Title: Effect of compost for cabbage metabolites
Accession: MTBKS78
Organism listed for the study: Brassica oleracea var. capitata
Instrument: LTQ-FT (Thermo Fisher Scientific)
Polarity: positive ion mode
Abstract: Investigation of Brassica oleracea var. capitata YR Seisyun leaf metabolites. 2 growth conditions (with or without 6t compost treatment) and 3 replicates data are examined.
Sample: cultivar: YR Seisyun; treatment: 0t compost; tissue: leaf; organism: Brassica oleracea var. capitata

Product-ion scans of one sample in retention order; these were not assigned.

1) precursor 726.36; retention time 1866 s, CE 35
MAJOR [>25%] at m/z 225.78 / 428.28 / 471.37 / 479.36 / 489.32 / 512.90 / 563.25 / 564.11 / 571.65 / 609.20 / 623.37 / 628.66 / 645.02 / 682.98 / 707.50 / 716.42.
MODERATE [5-25%] at m/z 613.66 / 627.14.

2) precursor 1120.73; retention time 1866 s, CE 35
MAJOR [>25%] at m/z 541.75 / 670.16 / 778.03 / 878.15 / 879.39 / 964.92 / 990.06 / 991.32 / 1010.60 / 1044.22 / 1077.74 / 1092.59 / 1093.64 / 1102.32.
MODERATE [5-25%] at m/z 459.25 / 768.58 / 1025.64 / 1062.56.

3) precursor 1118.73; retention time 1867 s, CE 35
MAJOR [>25%] at m/z 622.23 / 681.99 / 698.91 / 868.19 / 1058.32 / 1060.41 / 1100.53.
MODERATE [5-25%] at m/z 486.38 / 926.91 / 956.12 / 1045.31 / 1072.19.

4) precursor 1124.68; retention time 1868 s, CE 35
MAJOR [>25%] at m/z 1065.64 / 1066.61.
MODERATE [5-25%] at m/z 994.58 / 995.65 / 1105.64 / 1106.62.

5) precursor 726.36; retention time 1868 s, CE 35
MAJOR [>25%] at m/z 553.39 / 608.16 / 609.07 / 627.58 / 707.15.
MODERATE [5-25%] at m/z 299.09 / 349.25 / 365.09 / 371.27 / 487.50 / 521.51 / 540.25 / 546.67 / 564.35 / 609.68 / 685.25 / 690.33 / 708.04.

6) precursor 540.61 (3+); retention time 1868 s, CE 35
MAJOR [>25%] at m/z 491.56 / 736.33 / 736.96.
MODERATE [5-25%] at m/z 308.38 / 327.12 / 420.18 / 498.29 / 504.20 / 523.20 / 552.45 / 681.08 / 727.75.
MINOR [<5%] at m/z 307.39 / 1032.39.

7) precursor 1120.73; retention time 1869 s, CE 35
MAJOR [>25%] at m/z 878.33 / 964.57 / 989.96 / 994.40 / 1007.69 / 1010.49 / 1077.38 / 1093.76 / 1102.48.
MODERATE [5-25%] at m/z 492.29 / 707.45 / 767.18 / 768.19 / 798.63 / 811.21 / 910.73 / 948.21 / 1076.44.

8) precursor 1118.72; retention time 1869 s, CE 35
MAJOR [>25%] at m/z 681.68 / 794.33 / 953.10 / 1100.50.
MODERATE [5-25%] at m/z 501.17 / 590.09 / 622.29 / 682.49 / 827.37 / 990.53.

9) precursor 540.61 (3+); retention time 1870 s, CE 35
MAJOR [>25%] at m/z 224.77 / 256.45 / 312.15 / 326.88 / 366.37 / 369.20 / 410.16 / 411.40 / 461.56 / 494.23 / 497.03 / 497.83 / 505.37 / 517.55 / 522.28 / 526.30 / 557.98 / 968.89.

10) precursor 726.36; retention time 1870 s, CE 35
MAJOR [>25%] at m/z 365.58 / 461.25 / 468.94 / 536.06 / 564.32 / 571.77 / 585.64 / 608.44 / 610.83 / 613.46 / 627.36 / 699.42 / 707.34 / 708.35.
MODERATE [5-25%] at m/z 333.18 / 503.03 / 614.14 / 633.53.

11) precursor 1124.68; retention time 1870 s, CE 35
MAJOR [>25%] at m/z 1065.72 / 1066.66 / 1106.69.
MODERATE [5-25%] at m/z 994.62 / 995.71 / 1105.64.

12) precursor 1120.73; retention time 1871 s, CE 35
MAJOR [>25%] at m/z 490.34 / 723.92 / 744.15 / 778.54 / 793.47 / 836.58 / 965.16 / 990.28 / 992.38 / 1007.66 / 1077.49 / 1093.95 / 1102.84.
MODERATE [5-25%] at m/z 545.40 / 678.18 / 765.47 / 878.10 / 930.75.

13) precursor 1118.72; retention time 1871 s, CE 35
MAJOR [>25%] at m/z 463.15 / 504.31 / 622.52 / 650.00 / 691.85 / 784.61 / 820.72 / 827.22 / 860.12 / 892.79 / 894.19 / 1050.44 / 1086.45 / 1091.95 / 1100.56.
MODERATE [5-25%] at m/z 1032.05.

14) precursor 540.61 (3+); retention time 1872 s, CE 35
MAJOR [>25%] at m/z 736.82.
MODERATE [5-25%] at m/z 331.19 / 386.25 / 429.29 / 474.90 / 485.43 / 491.28 / 520.42 / 522.15 / 525.92 / 921.89.
MINOR [<5%] at m/z 1221.71.

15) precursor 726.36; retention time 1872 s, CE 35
MAJOR [>25%] at m/z 430.89 / 548.66 / 553.13 / 608.05 / 609.25 / 613.44 / 614.18 / 627.48 / 628.37 / 707.99.
MODERATE [5-25%] at m/z 325.93 / 374.99 / 419.42 / 540.50 / 574.25 / 626.39 / 647.82 / 676.42.

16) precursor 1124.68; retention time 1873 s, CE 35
MAJOR [>25%] at m/z 1065.66 / 1066.64 / 1106.63.
MODERATE [5-25%] at m/z 994.56 / 995.62 / 1105.66.

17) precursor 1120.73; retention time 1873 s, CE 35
MAJOR [>25%] at m/z 765.57 / 879.43 / 951.57 / 964.39 / 990.10 / 1007.64 / 1010.48 / 1093.78.
MODERATE [5-25%] at m/z 490.21 / 738.72 / 798.56 / 863.59 / 880.75 / 994.62 / 1049.49 / 1058.94 / 1089.63 / 1102.43.

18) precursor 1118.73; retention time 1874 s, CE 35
MAJOR [>25%] at m/z 705.63 / 948.63 / 956.43 / 987.70 / 1024.97 / 1100.91.
MODERATE [5-25%] at m/z 794.33 / 809.38.

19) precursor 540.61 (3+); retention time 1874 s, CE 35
MAJOR [>25%] at m/z 327.34 / 335.16 / 344.15 / 346.85 / 396.35 / 439.29 / 440.08 / 471.86 / 490.13 / 494.46 / 499.16 / 503.40 / 520.87 / 523.12 / 726.64 / 736.32 / 959.89.
MODERATE [5-25%] at m/z 517.12.

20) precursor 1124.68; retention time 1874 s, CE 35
MAJOR [>25%] at m/z 1065.67 / 1066.66.
MODERATE [5-25%] at m/z 994.66 / 995.71 / 1105.65 / 1106.70.

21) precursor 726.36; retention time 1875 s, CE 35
MAJOR [>25%] at m/z 563.38 / 609.40 / 627.58 / 628.66 / 639.69 / 680.26 / 707.44 / 708.39.
MODERATE [5-25%] at m/z 292.62 / 371.52 / 416.25 / 554.12 / 564.09 / 595.68 / 608.29 / 613.65 / 614.64 / 690.27.

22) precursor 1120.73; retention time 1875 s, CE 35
MAJOR [>25%] at m/z 469.59 / 722.66 / 797.71 / 838.58 / 924.81 / 949.21 / 990.07 / 1008.00 / 1010.73 / 1093.69.
MODERATE [5-25%] at m/z 600.32 / 785.65 / 868.97 / 879.56 / 890.14 / 926.59 / 987.22 / 1102.71.

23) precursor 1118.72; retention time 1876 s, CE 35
MAJOR [>25%] at m/z 542.54 / 624.34 / 709.58 / 802.19 / 860.64 / 956.39 / 990.61 / 1082.66 / 1085.97 / 1100.64.
MODERATE [5-25%] at m/z 539.63 / 668.34.

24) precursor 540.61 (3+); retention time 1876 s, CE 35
MAJOR [>25%] at m/z 327.25 / 337.06 / 378.21 / 395.43 / 396.34 / 447.42 / 491.87 / 512.04 / 522.56 / 523.25 / 736.43 / 737.06 / 937.68.
MODERATE [5-25%] at m/z 289.15 / 355.03 / 487.66 / 492.58 / 509.35.

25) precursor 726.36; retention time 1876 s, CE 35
MAJOR [>25%] at m/z 329.31 / 365.45 / 384.19 / 471.39 / 482.41 / 608.39 / 609.46 / 614.33 / 627.40 / 628.26 / 667.53 / 679.46 / 707.29 / 708.02.
MODERATE [5-25%] at m/z 458.24 / 480.57 / 680.18 / 685.45.

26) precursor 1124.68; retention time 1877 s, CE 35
MAJOR [>25%] at m/z 1065.65 / 1066.65 / 1106.63.
MODERATE [5-25%] at m/z 994.55 / 995.59 / 1105.61.

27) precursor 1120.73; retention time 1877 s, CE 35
MAJOR [>25%] at m/z 459.40 / 549.71 / 878.09 / 890.26 / 964.66 / 990.01 / 1007.89 / 1093.59.
MODERATE [5-25%] at m/z 392.05 / 673.64 / 680.64 / 778.03 / 840.53 / 870.17 / 948.55 / 1034.20 / 1091.14 / 1102.41.

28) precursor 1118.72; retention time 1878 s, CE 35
MAJOR [>25%] at m/z 664.42 / 680.87 / 722.43 / 790.30 / 906.67 / 920.64 / 956.15 / 1046.72.

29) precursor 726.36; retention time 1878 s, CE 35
MAJOR [>25%] at m/z 609.25 / 627.47 / 694.38 / 707.17 / 708.41.
MODERATE [5-25%] at m/z 210.99 / 333.03 / 396.25 / 419.59 / 435.82 / 470.14 / 480.42 / 551.85 / 562.50 / 564.09 / 613.69 / 652.43 / 682.26.

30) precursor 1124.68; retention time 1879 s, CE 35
MAJOR [>25%] at m/z 1065.66 / 1066.63 / 1105.66.
MODERATE [5-25%] at m/z 994.60 / 995.60 / 1106.63.

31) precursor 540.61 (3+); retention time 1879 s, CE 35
MAJOR [>25%] at m/z 316.95 / 392.27 / 458.07 / 466.66 / 480.86 / 481.49 / 484.90 / 490.13 / 504.82 / 509.90 / 511.22 / 522.00.
MODERATE [5-25%] at m/z 204.28 / 349.00 / 368.48 / 419.24 / 456.48 / 523.20.

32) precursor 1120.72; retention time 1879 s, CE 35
MAJOR [>25%] at m/z 432.02 / 556.61 / 640.25 / 778.38 / 878.13 / 879.65 / 890.15 / 989.64 / 1010.59 / 1032.57 / 1077.24 / 1093.18 / 1093.95.
MODERATE [5-25%] at m/z 622.15 / 797.78 / 835.67 / 904.20 / 994.70.

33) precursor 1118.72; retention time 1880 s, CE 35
MAJOR [>25%] at m/z 485.16 / 610.47 / 930.50 / 988.63 / 1054.71 / 1101.20.

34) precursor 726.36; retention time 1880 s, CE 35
MAJOR [>25%] at m/z 608.29 / 609.30 / 613.56 / 627.50.
MODERATE [5-25%] at m/z 297.36 / 315.44 / 333.40 / 511.45 / 557.64 / 587.31 / 601.37 / 612.79 / 614.26 / 682.57 / 690.22 / 703.28 / 707.43 / 708.29.

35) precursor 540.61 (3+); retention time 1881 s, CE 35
MAJOR [>25%] at m/z 246.30 / 326.23 / 336.29 / 360.08 / 412.57 / 420.99 / 425.26 / 483.80.
MODERATE [5-25%] at m/z 252.99 / 281.11 / 305.26 / 372.68 / 470.13 / 476.18 / 496.53 / 509.36 / 522.50 / 523.12.

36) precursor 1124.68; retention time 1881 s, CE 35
MAJOR [>25%] at m/z 1065.72 / 1066.63.
MODERATE [5-25%] at m/z 994.63 / 995.66 / 1105.69 / 1106.66.

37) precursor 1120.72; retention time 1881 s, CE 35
MAJOR [>25%] at m/z 810.72 / 879.32 / 890.09 / 958.37 / 959.21 / 960.38 / 989.88 / 1007.61 / 1010.81 / 1093.74.
MODERATE [5-25%] at m/z 553.87 / 829.34 / 863.57 / 877.95 / 948.60 / 970.12 / 1035.34 / 1104.10.

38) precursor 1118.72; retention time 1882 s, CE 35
MAJOR [>25%] at m/z 520.30 / 795.34 / 893.40 / 950.54 / 971.85 / 1065.91.
MODERATE [5-25%] at m/z 486.03 / 668.32 / 1055.31 / 1060.29.

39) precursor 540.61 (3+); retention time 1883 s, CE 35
MAJOR [>25%] at m/z 249.17 / 287.73 / 318.24 / 321.22 / 362.33 / 378.68 / 408.54 / 416.84 / 467.04 / 483.13 / 490.43 / 497.30 / 512.02 / 522.34 / 523.49 / 736.53 / 808.43.
MODERATE [5-25%] at m/z 367.19.

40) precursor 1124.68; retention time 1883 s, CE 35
MAJOR [>25%] at m/z 1065.68 / 1066.66 / 1106.64.
MODERATE [5-25%] at m/z 995.68 / 1105.67.
MINOR [<5%] at m/z 994.55.

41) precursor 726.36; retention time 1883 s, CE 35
MAJOR [>25%] at m/z 608.25 / 609.40 / 627.36 / 643.03 / 646.51 / 673.15 / 709.12.
MODERATE [5-25%] at m/z 259.35 / 439.36 / 486.60 / 587.46 / 605.84 / 607.19 / 613.26 / 628.05 / 641.17 / 707.34 / 708.10.

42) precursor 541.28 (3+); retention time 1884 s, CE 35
MAJOR [>25%] at m/z 736.64 / 737.53.
MODERATE [5-25%] at m/z 491.73 / 509.84 / 532.53 / 680.12 / 801.57.
MINOR [<5%] at m/z 628.40 / 738.37.

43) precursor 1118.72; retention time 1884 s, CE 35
MAJOR [>25%] at m/z 562.25 / 687.46 / 794.61 / 892.29 / 897.49 / 916.16 / 925.67 / 956.35 / 1054.05.
MODERATE [5-25%] at m/z 971.38.

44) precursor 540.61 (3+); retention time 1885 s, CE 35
MAJOR [>25%] at m/z 440.38 / 483.83 / 489.97 / 505.80 / 522.21 / 523.28 / 663.97 / 736.42.
MODERATE [5-25%] at m/z 264.90 / 347.14 / 356.73 / 363.34 / 370.42 / 388.91 / 445.41 / 494.82 / 502.88 / 505.19.

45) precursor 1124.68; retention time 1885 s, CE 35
MAJOR [>25%] at m/z 1065.68 / 1066.66.
MODERATE [5-25%] at m/z 994.61 / 995.57 / 1105.68 / 1106.66.

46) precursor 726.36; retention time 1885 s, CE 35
MAJOR [>25%] at m/z 552.11 / 608.70 / 609.46 / 627.47 / 644.97 / 657.24 / 707.66.
MODERATE [5-25%] at m/z 269.14 / 333.24 / 564.76 / 607.90 / 613.43 / 619.77 / 663.30 / 680.22 / 684.84 / 693.55 / 703.34.

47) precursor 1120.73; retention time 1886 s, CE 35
MAJOR [>25%] at m/z 651.51 / 879.50 / 989.81 / 1007.58 / 1010.57 / 1093.76.
MODERATE [5-25%] at m/z 382.16 / 455.61 / 734.54 / 775.11 / 798.43 / 836.64 / 877.94 / 958.28 / 1048.77 / 1056.39 / 1093.06 / 1102.60.

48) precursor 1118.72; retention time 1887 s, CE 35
MAJOR [>25%] at m/z 485.42 / 663.27 / 956.53 / 1004.67 / 1100.72.
MODERATE [5-25%] at m/z 682.21 / 713.93 / 728.44 / 744.15 / 854.13 / 892.54 / 902.64 / 934.14 / 938.48 / 962.39 / 1082.61 / 1101.70.

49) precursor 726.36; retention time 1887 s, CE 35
MAJOR [>25%] at m/z 608.36 / 627.26.
MODERATE [5-25%] at m/z 283.31 / 310.37 / 429.21 / 444.64 / 445.39 / 579.43 / 609.30 / 613.35 / 614.53 / 628.83 / 645.92 / 680.05 / 685.14 / 690.43 / 707.43.
MINOR [<5%] at m/z 513.28.

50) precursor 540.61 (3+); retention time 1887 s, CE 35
MAJOR [>25%] at m/z 476.64 / 521.75 / 522.37 / 524.42.
MODERATE [5-25%] at m/z 239.43 / 284.41 / 295.22 / 312.43 / 375.39 / 396.31 / 413.28 / 449.73 / 468.25 / 491.11 / 495.98 / 504.34 / 736.33 / 737.85.

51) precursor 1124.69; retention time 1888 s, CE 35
MAJOR [>25%] at m/z 1065.66 / 1066.66 / 1106.64.
MODERATE [5-25%] at m/z 994.55 / 995.61 / 1105.63.

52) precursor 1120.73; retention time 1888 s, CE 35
MAJOR [>25%] at m/z 665.87 / 836.64 / 990.19 / 1063.58 / 1080.63 / 1093.54.
MODERATE [5-25%] at m/z 463.00 / 738.30 / 797.65 / 808.41 / 809.17 / 837.58 / 872.56 / 914.74 / 948.26 / 964.74 / 1010.81 / 1077.93.

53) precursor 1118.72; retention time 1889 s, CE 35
MAJOR [>25%] at m/z 681.27 / 1054.49 / 1080.31 / 1082.51 / 1100.42.
MODERATE [5-25%] at m/z 953.52 / 1060.87.

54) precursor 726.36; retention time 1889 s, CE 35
MAJOR [>25%] at m/z 608.34 / 609.27 / 627.52.
MODERATE [5-25%] at m/z 225.12 / 371.28 / 523.63 / 551.58 / 575.21 / 581.61 / 587.18 / 593.39 / 614.48 / 628.27 / 633.45 / 645.82 / 655.72 / 707.43 / 708.53.

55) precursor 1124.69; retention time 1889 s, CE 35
MAJOR [>25%] at m/z 1065.68 / 1066.66.
MODERATE [5-25%] at m/z 994.60 / 995.60 / 1105.66 / 1106.68.
MINOR [<5%] at m/z 1096.71.

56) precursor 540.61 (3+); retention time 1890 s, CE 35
MAJOR [>25%] at m/z 522.41 / 523.34 / 679.96.
MODERATE [5-25%] at m/z 257.29 / 290.26 / 327.22 / 341.53 / 361.31 / 363.10 / 453.17 / 462.51 / 477.37 / 497.62 / 518.77 / 525.74 / 627.24 / 735.57 / 736.78.

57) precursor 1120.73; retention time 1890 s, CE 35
MAJOR [>25%] at m/z 812.20 / 863.15 / 882.22 / 989.89 / 1010.69 / 1093.40.
MODERATE [5-25%] at m/z 737.62 / 768.97 / 882.86 / 889.68 / 892.79 / 894.10 / 940.46 / 964.74 / 970.02 / 994.27 / 1008.33 / 1077.79.

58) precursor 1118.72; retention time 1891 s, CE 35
MAJOR [>25%] at m/z 794.20 / 844.10 / 956.48 / 1054.37 / 1100.37.
MODERATE [5-25%] at m/z 529.35 / 672.46 / 681.53 / 712.03 / 1008.78 / 1083.56 / 1092.03.

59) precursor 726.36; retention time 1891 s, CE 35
MAJOR [>25%] at m/z 609.25 / 708.27 / 709.39.
MODERATE [5-25%] at m/z 226.86 / 232.04 / 347.20 / 522.38 / 550.02 / 564.16 / 581.87 / 611.29 / 613.62 / 619.97 / 627.53 / 628.58 / 682.20 / 698.69 / 710.38.

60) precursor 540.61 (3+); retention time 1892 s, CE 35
MAJOR [>25%] at m/z 522.26 / 736.22.
MODERATE [5-25%] at m/z 285.96 / 375.04 / 377.68 / 496.38 / 523.34.
MINOR [<5%] at m/z 323.32 / 383.31 / 426.52 / 441.27 / 484.08 / 505.14.

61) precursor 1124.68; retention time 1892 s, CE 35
MAJOR [>25%] at m/z 1065.71 / 1066.66 / 1106.69.
MODERATE [5-25%] at m/z 994.67 / 995.73 / 1105.66.

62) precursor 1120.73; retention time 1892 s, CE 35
MAJOR [>25%] at m/z 545.32 / 790.13 / 838.58 / 878.08 / 880.69 / 964.84 / 989.32 / 990.23 / 992.72 / 994.63 / 1007.72 / 1093.72 / 1102.57.
MODERATE [5-25%] at m/z 604.65 / 784.95 / 836.69 / 948.63 / 1010.37.

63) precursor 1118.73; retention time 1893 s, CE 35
MAJOR [>25%] at m/z 616.49 / 808.20 / 836.22 / 837.77 / 956.75 / 971.04 / 1054.30.
MODERATE [5-25%] at m/z 683.00 / 938.07 / 1056.61.

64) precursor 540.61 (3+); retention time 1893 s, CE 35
MAJOR [>25%] at m/z 522.28.
MODERATE [5-25%] at m/z 327.46 / 374.51 / 375.22 / 395.98 / 439.78 / 461.34 / 471.31 / 475.15 / 484.33 / 490.32 / 523.07 / 736.44.
MINOR [<5%] at m/z 639.15.

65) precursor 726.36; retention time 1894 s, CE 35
MAJOR [>25%] at m/z 609.40 / 627.39 / 628.35 / 708.27.
MODERATE [5-25%] at m/z 386.30 / 474.78 / 483.31 / 508.37 / 565.30 / 584.74 / 595.66 / 604.31 / 608.34 / 611.16 / 613.36 / 645.39 / 707.34 / 719.44.

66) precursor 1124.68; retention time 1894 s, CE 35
MAJOR [>25%] at m/z 1065.71 / 1066.64.
MODERATE [5-25%] at m/z 994.61 / 995.66 / 1105.66 / 1106.68.
MINOR [<5%] at m/z 1095.66.

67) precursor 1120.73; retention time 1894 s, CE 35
MAJOR [>25%] at m/z 525.97 / 666.23 / 700.57 / 798.77 / 863.74 / 878.61 / 958.58 / 964.62 / 989.90 / 990.72 / 1007.58 / 1010.72 / 1030.42 / 1054.29 / 1056.51 / 1093.73.
MODERATE [5-25%] at m/z 800.13 / 1102.48.

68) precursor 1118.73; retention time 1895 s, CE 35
MAJOR [>25%] at m/z 553.10 / 628.38 / 778.78 / 811.25 / 1054.39 / 1056.70 / 1075.79 / 1101.26.

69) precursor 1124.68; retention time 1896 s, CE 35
MAJOR [>25%] at m/z 1065.61 / 1066.61.
MODERATE [5-25%] at m/z 994.63 / 995.65 / 1105.61 / 1106.64.

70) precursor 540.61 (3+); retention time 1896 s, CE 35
MAJOR [>25%] at m/z 522.34.
MODERATE [5-25%] at m/z 171.48 / 314.73 / 399.16 / 438.32 / 482.21 / 491.21 / 497.69 / 505.19 / 524.78 / 619.04 / 736.45.
MINOR [<5%] at m/z 300.08 / 483.09 / 512.16.

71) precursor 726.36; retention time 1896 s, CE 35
MAJOR [>25%] at m/z 609.43 / 613.59 / 627.41 / 682.42 / 708.12.
MODERATE [5-25%] at m/z 335.93 / 352.89 / 421.36 / 465.11 / 469.74 / 533.92 / 550.31 / 607.40 / 610.61 / 614.43 / 665.26 / 671.06 / 709.51.

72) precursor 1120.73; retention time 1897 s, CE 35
MAJOR [>25%] at m/z 569.48 / 877.98 / 896.53 / 989.89 / 1093.71.
MODERATE [5-25%] at m/z 539.35 / 554.66 / 566.25 / 574.28 / 707.69 / 768.33 / 794.16 / 863.52 / 912.83 / 948.90 / 958.55 / 1010.73 / 1056.12.

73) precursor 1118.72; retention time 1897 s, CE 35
MAJOR [>25%] at m/z 665.17 / 730.53 / 870.25 / 969.96 / 986.47 / 987.61 / 1014.47 / 1055.46.
MODERATE [5-25%] at m/z 1072.11.

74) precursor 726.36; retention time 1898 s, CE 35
MAJOR [>25%] at m/z 579.54 / 609.40 / 627.43 / 636.47 / 651.91 / 666.29 / 680.35 / 707.57 / 708.34.
MODERATE [5-25%] at m/z 258.54 / 372.25 / 473.26 / 498.70 / 529.44 / 556.75 / 588.29 / 685.45 / 709.42.
